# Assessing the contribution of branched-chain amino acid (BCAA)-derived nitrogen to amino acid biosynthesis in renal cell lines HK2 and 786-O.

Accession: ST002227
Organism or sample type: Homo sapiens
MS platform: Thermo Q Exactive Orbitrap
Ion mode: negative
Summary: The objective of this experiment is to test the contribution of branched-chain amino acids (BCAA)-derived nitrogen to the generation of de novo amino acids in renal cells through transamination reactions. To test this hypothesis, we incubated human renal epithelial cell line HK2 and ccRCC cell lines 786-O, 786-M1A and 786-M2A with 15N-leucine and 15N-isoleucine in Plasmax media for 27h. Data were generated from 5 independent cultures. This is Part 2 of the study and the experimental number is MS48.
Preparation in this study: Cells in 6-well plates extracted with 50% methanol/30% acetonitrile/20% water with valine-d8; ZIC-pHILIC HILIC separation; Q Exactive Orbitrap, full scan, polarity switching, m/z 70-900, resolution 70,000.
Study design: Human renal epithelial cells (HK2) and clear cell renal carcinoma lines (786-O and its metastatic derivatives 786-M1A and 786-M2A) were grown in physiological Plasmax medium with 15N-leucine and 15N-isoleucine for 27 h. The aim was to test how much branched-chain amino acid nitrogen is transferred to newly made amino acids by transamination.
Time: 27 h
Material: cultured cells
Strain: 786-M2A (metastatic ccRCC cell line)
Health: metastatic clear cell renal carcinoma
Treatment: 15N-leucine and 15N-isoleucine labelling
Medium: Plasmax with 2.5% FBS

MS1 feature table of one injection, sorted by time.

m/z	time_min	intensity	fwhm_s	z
425.842	18.38	5.5e4	23	-
367.881	18.40	8.7e4	31	-
364.873	18.40	8.0e4	74	-
311.891	18.40	7.5e4	32	-
450.840	18.40	5.7e4	43	-
291.895	18.42	9.2e4	109	-
120.972	18.44	2.4e5	41	-
115.003	18.44	8.2e4	20	-
125.900	18.46	1.8e5	11	-
523.818	18.46	5.0e4	31	-
157.123	18.49	8.9e5	36	-
160.849	18.49	6.9e4	32	-
76.970	18.53	1.7e5	56	-
129.092	18.55	5.6e5	9	-
101.981	18.55	2.8e5	63	-
125.900	18.55	1.7e5	10	-
100.982	18.57	5.6e4	20	-
156.951	18.64	5.3e4	5	-
140.978	18.66	5.9e5	20	-
120.972	18.66	2.9e5	19	-
115.003	18.66	6.6e4	6	-
458.828	18.66	6.3e4	56	-
115.003	18.74	6.8e4	10	-
142.051	18.74	5.9e4	215	-
606.778	18.74	5.9e4	50	-
129.092	18.79	5.6e5	17	-
76.970	18.79	1.8e5	14	-
115.040	18.83	2.0e5	59	-
500.814	18.85	8.2e4	80	-
122.967	18.87	4.2e5	15	-
85.029	18.87	2.3e5	48	-
145.123	18.93	1.9e5	120	-
115.003	18.93	8.4e4	18	-
96.977	18.96	2.1e5	43	-
361.864	18.96	5.4e4	66	-
95.980	19.00	3.0e5	275	-
129.092	19.02	5.4e5	6	-
76.970	19.04	1.7e5	13	-
117.928	19.06	2.5e5	39	-
272.883	19.06	2.3e5	92	-
192.911	19.06	1.6e5	116	-
196.903	19.06	1.4e5	103	-
99.926	19.06	1.4e5	149	-
114.934	19.06	1.2e5	123	-
219.164	19.06	7.2e4	85	-
118.927	19.06	6.2e4	111	-
196.909	19.06	5.8e4	18	-
125.900	19.09	1.8e5	45	-
84.009	19.15	5.6e5	282	-
76.970	19.15	1.8e5	10	-
117.928	19.17	1.6e5	8	-
121.029	19.19	6.3e5	62	-
115.003	19.28	8.4e4	17	-
125.900	19.34	1.9e5	22	-
129.092	19.36	5.5e5	29	-
76.970	19.36	1.7e5	9	-
115.040	19.39	1.9e5	9	-
134.961	19.41	2.6e5	92	-
146.965	19.47	7.1e5	107	-
144.975	19.49	7.0e5	14	-
142.917	19.52	1.6e5	57	-
92.025	19.52	7.6e4	139	-
76.970	19.54	1.9e5	39	-
117.928	19.58	1.6e5	12	-
129.092	19.65	5.0e5	5	-
115.003	19.69	7.5e4	17	-
125.900	19.73	1.4e5	14	-
338.859	19.73	5.1e4	26	-
144.975	19.78	7.0e5	71	-
134.961	19.78	2.7e5	29	-
156.943	19.80	9.3e5	17	-
115.003	19.82	8.0e4	9	-
341.868	19.82	6.5e4	45	-
125.900	19.93	1.6e5	18	-
129.092	19.97	5.2e5	34	-
115.003	19.97	8.0e4	9	-
142.917	20.06	1.6e5	38	-
157.123	20.08	8.0e5	12	-
115.003	20.10	7.0e4	8	-
156.943	20.13	9.2e5	12	-
96.977	20.15	2.1e5	54	-
96.960	20.15	9.3e4	237	-
152.927	20.15	6.5e4	158	-
148.961	20.15	5.2e4	137	-
98.024	20.19	2.3e5	10	-
308.882	20.19	7.0e4	85	-
156.943	20.30	9.0e5	13	-
76.970	20.30	1.7e5	22	-
134.961	20.32	2.7e5	24	-
98.967	20.32	7.6e4	248	-
85.029	20.34	2.2e5	13	-
125.900	20.38	1.5e5	27	-
157.123	20.40	8.7e5	18	-
115.040	20.40	2.0e5	96	-
121.029	20.43	6.4e5	118	-
118.009	20.43	1.3e5	251	-
165.019	20.45	2.5e5	220	-
125.900	20.45	1.3e5	6	-
156.943	20.49	9.3e5	7	-
172.957	20.49	8.2e5	5	-
